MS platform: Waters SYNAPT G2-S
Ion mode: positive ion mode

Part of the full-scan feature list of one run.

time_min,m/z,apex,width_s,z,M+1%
5.18,833.460,2.3e5,3,1,40
5.18,428.225,1.2e5,3,2,37
5.18,849.434,1.0e5,3,1,41
5.18,239.056,9.6e4,3,-,-
5.18,436.210,7.9e4,3,2,37
5.23,877.486,2.0e5,3,1,41
5.23,450.238,1.3e5,3,2,46
5.23,458.224,9.6e4,3,2,42
5.23,893.460,9.4e4,3,-,-
5.27,374.249,2.3e5,4,-,-
5.28,921.511,1.4e5,3,-,-
5.28,472.251,1.1e5,3,-,-
5.28,480.236,8.4e4,3,-,-
5.30,241.072,4.2e5,4,1,11
5.30,443.190,2.7e5,4,-,-
5.30,223.062,1.4e5,4,-,-
5.30,259.082,1.4e5,4,1,12
5.32,285.072,3.2e5,3,1,17
5.32,965.537,1.5e5,3,1,48
5.32,494.263,1.4e5,3,-,-
5.35,516.276,1.5e5,3,-,-
5.35,1009.563,1.4e5,3,-,-
5.39,538.289,1.4e5,4,2,52
5.39,1053.589,1.3e5,4,-,-
5.39,400.105,7.8e4,4,-,-
5.40,187.005,2.3e5,4,-,-
5.40,205.015,1.7e5,4,-,-
5.40,223.025,1.0e5,4,-,-
5.40,228.031,9.4e4,7,-,-
5.40,131.048,8.8e4,5,-,-
5.45,582.314,1.2e5,7,2,59
5.45,590.301,8.6e4,3,2,61
5.60,1036.727,2.8e5,11,-,-
5.60,1036.783,2.6e5,13,1,13
5.60,982.215,2.6e5,13,1,18
5.60,982.268,2.4e5,14,-,-
5.60,982.320,2.4e5,14,1,16
5.60,1036.671,2.3e5,12,1,18
5.60,982.163,2.2e5,12,1,16
5.60,1097.710,2.2e5,11,1,16
5.60,982.373,2.2e5,14,1,14
5.60,1097.652,2.1e5,14,1,17
5.60,933.205,2.1e5,12,1,14
5.60,1097.769,2.1e5,14,-,-
5.60,1097.592,2.1e5,12,1,19
5.60,1097.828,2.0e5,13,1,23
5.60,982.426,2.0e5,14,-,-
5.60,982.110,1.9e5,13,-,-
5.60,933.104,1.8e5,13,1,21
5.60,1036.614,1.8e5,13,3,105
5.60,1166.317,1.8e5,12,1,17
5.60,933.304,1.7e5,13,-,-
5.60,1097.888,1.7e5,13,1,26
5.60,1097.533,1.6e5,14,1,25
5.60,982.479,1.6e5,13,1,18
5.60,1166.129,1.6e5,13,1,14
5.60,1166.192,1.6e5,12,1,20
5.60,394.145,1.5e5,3,-,-
5.60,933.356,1.5e5,12,-,-
5.60,1037.006,1.5e5,11,1,19
5.60,982.057,1.5e5,7,1,24
5.60,1166.380,1.4e5,13,1,20
5.60,933.055,1.4e5,12,-,-
5.60,1036.560,1.4e5,12,3,154
5.60,1097.946,1.3e5,12,1,30
5.60,1037.062,1.3e5,12,-,-
5.60,1166.067,1.3e5,12,2,73
5.60,888.814,1.2e5,14,-,-
5.60,982.531,1.2e5,14,-,-
5.60,1097.476,1.2e5,12,1,25
5.60,888.720,1.2e5,10,-,-
5.60,1166.506,1.1e5,12,1,24
5.60,933.404,1.1e5,13,-,-
5.60,933.005,1.1e5,13,1,28
5.60,1098.005,1.0e5,13,1,44
5.60,982.003,1.0e5,14,1,39
5.60,1036.504,9.4e4,13,3,259
5.60,982.584,8.9e4,9,-,-
5.60,1097.415,8.7e4,15,-,-
5.60,888.672,8.5e4,10,-,-
5.60,1037.117,8.3e4,14,-,-
5.60,1098.064,8.1e4,13,-,-
5.62,1040.284,1.8e5,13,1,18
5.62,1166.254,1.8e5,12,1,20
5.62,985.584,1.8e5,14,1,15
5.62,985.690,1.5e5,14,-,-
5.62,1101.536,1.5e5,13,1,23
5.62,936.356,1.4e5,14,-,-
5.62,936.306,1.3e5,14,-,-
5.62,1040.116,1.3e5,14,3,95
5.62,985.743,1.3e5,14,-,-
5.62,936.257,1.2e5,14,-,-
5.62,936.206,1.1e5,13,-,-
5.62,936.506,1.0e5,14,-,-
5.62,936.155,9.3e4,13,-,-
5.64,1100.475,1.9e5,14,1,71
5.64,985.533,1.7e5,13,-,-
5.64,1100.356,1.6e5,15,1,98
5.64,985.637,1.5e5,14,1,19
5.64,1101.418,1.5e5,13,-,-
5.64,985.479,1.5e5,13,1,24
5.64,985.427,1.4e5,13,1,21
5.64,1101.299,1.3e5,14,1,29
5.64,936.457,1.3e5,14,-,-
5.64,1170.256,1.2e5,14,-,-
5.64,1040.062,1.2e5,12,3,143
5.64,1100.828,1.2e5,15,-,-
5.64,936.406,1.2e5,14,-,-
5.64,1170.193,1.2e5,14,1,30
5.64,985.796,1.2e5,13,-,-
5.64,1101.241,1.1e5,13,-,-
5.64,985.372,1.1e5,12,1,28
5.64,984.531,1.0e5,13,-,-
5.64,1100.239,9.7e4,14,-,-
5.64,891.816,9.4e4,12,-,-
5.64,1101.653,9.3e4,13,1,39
5.64,985.848,8.9e4,13,-,-
5.64,1170.443,8.5e4,14,-,-
5.64,1039.838,8.3e4,14,3,192
5.64,985.322,8.3e4,14,1,36
5.64,1101.121,8.2e4,14,-,-
5.64,985.164,8.0e4,16,1,39
5.64,1039.893,8.0e4,13,3,213
5.64,891.911,7.7e4,14,-,-
5.64,1101.063,7.7e4,14,1,48
5.65,1100.592,1.9e5,15,1,61
5.65,1169.129,1.4e5,15,1,94
5.65,1169.066,1.2e5,15,1,98
5.65,1169.503,1.0e5,14,2,96
5.65,1169.567,8.2e4,15,2,144
5.65,1040.005,8.1e4,14,3,215
5.67,1101.181,9.8e4,14,1,29
5.67,985.110,9.7e4,15,1,28
5.92,645.336,4.6e5,3,-,-
5.94,1100.649,3.1e5,12,-,-
5.94,1039.337,2.9e5,13,-,-
5.94,984.688,2.7e5,15,-,-
5.94,1039.558,2.4e5,11,-,-
5.94,1100.710,2.4e5,14,-,-
5.94,1100.414,2.4e5,12,-,-
5.94,985.055,2.3e5,10,-,-
5.94,1169.313,2.1e5,12,-,-
5.94,935.854,2.1e5,10,-,-
5.94,985.321,1.8e5,14,-,-
5.94,984.581,1.7e5,11,-,-
5.94,1097.537,1.6e5,6,-,-
5.94,1169.378,1.5e5,13,1,91
5.94,1169.935,1.4e5,4,-,-
5.94,1101.064,1.3e5,14,1,21
5.94,1169.003,1.3e5,13,-,-
5.94,1169.630,9.3e4,15,-,-
5.94,1036.442,9.1e4,4,-,-
5.94,934.704,8.7e4,3,-,-
5.94,1171.810,8.2e4,4,1,23
5.94,985.216,8.2e4,11,-,-
5.94,1102.476,8.1e4,4,-,-
5.94,1169.755,8.1e4,10,-,-
5.94,1040.947,8.0e4,6,-,-
5.94,1039.004,7.8e4,4,-,-
5.97,1039.781,9.9e4,13,-,-
5.99,1039.448,2.3e5,12,-,-
5.99,984.846,2.3e5,12,-,-
5.99,935.604,1.9e5,15,-,-
5.99,984.952,1.6e5,16,-,-
5.99,985.003,1.4e5,13,-,-
5.99,891.005,9.9e4,14,-,-
5.99,891.053,9.5e4,15,-,-
6.01,984.898,2.2e5,12,-,-
6.01,1039.391,2.2e5,12,-,-
6.01,1100.532,2.0e5,12,-,-
6.01,1039.280,1.9e5,12,3,97
6.01,935.554,1.8e5,14,-,-
6.01,984.635,1.8e5,15,-,-
6.01,935.653,1.7e5,13,-,-
6.01,1169.252,1.7e5,12,-,-
6.01,1169.190,1.6e5,13,-,-
6.01,935.704,1.5e5,13,-,-
6.01,1039.671,1.5e5,15,-,-
6.01,935.754,1.4e5,13,1,21
6.01,1039.225,1.3e5,12,2,92
6.01,1169.441,1.2e5,15,-,-
6.01,891.099,1.1e5,16,-,-
6.01,891.148,1.1e5,15,-,-
6.01,1100.297,1.1e5,13,-,-
6.01,935.403,1.0e5,11,2,70
6.01,1039.170,9.1e4,33,3,243
6.01,1100.888,8.3e4,16,-,-
6.03,984.793,2.7e5,12,-,-
6.03,984.741,2.3e5,15,-,-
6.03,935.503,1.6e5,12,-,-
6.03,935.803,1.3e5,15,-,-
6.03,1100.768,1.3e5,12,-,-
6.03,935.454,1.3e5,15,-,-
6.03,891.194,9.1e4,14,-,-
6.04,865.464,8.1e5,3,-,-
6.04,890.957,8.5e4,16,-,-
6.06,1101.593,1.2e5,11,-,-
6.06,1040.006,8.6e4,9,-,-
6.08,1101.244,1.4e5,15,-,-
6.08,1101.714,9.0e4,15,-,-
